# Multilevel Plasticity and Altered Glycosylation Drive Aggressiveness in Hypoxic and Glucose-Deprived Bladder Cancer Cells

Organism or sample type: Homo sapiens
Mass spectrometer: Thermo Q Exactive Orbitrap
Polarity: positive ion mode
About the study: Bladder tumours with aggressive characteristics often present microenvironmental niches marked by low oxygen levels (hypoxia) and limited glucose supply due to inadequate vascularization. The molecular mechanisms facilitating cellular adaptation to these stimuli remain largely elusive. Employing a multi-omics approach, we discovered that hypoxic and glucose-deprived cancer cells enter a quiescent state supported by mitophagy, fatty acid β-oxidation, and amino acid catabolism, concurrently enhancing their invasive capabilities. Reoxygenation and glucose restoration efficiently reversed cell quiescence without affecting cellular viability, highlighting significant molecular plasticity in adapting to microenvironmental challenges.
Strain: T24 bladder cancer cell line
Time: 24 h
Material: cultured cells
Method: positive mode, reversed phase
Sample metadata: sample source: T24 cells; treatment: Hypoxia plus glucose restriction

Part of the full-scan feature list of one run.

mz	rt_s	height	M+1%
512.4759	828	5.4e4	-
195.0652	828	4.0e4	-
136.0381	830	2.7e5	-
538.5543	830	8.0e4	-
586.5079	830	7.4e4	-
592.4596	830	5.9e4	-
220.1822	830	5.4e4	-
601.4992	830	4.8e4	-
483.4754	830	4.4e4	-
432.3633	830	4.1e4	-
832.2375	831	1.1e5	-
792.5868	831	7.7e4	-
560.5386	832	5.7e4	-
171.1379	832	4.4e4	-
514.4414	832	3.7e4	-
136.0336	834	6.5e4	-
724.5254	834	6.1e4	-
123.0808	834	5.7e4	-
136.0042	835	2.2e5	-
467.4442	835	6.0e4	-
579.5145	835	6.0e4	-
617.4728	835	4.5e4	-
465.4286	835	4.1e4	-
125.0599	835	3.9e4	-
600.4827	835	3.8e4	-
572.4935	836	2.6e5	-
538.5105	836	1.9e5	-
549.4123	836	6.5e4	-
240.1804	836	4.9e4	-
573.4681	836	4.7e4	-
135.0135	836	4.5e4	-
632.5418	836	4.5e4	-
120.1022	838	2.6e5	-
544.5123	838	1.5e5	-
136.0019	838	9.9e4	-
174.0915	838	6.3e4	-
589.4420	838	5.4e4	-
510.5237	838	4.8e4	-
527.4040	839	5.6e4	-
164.1263	839	4.8e4	-
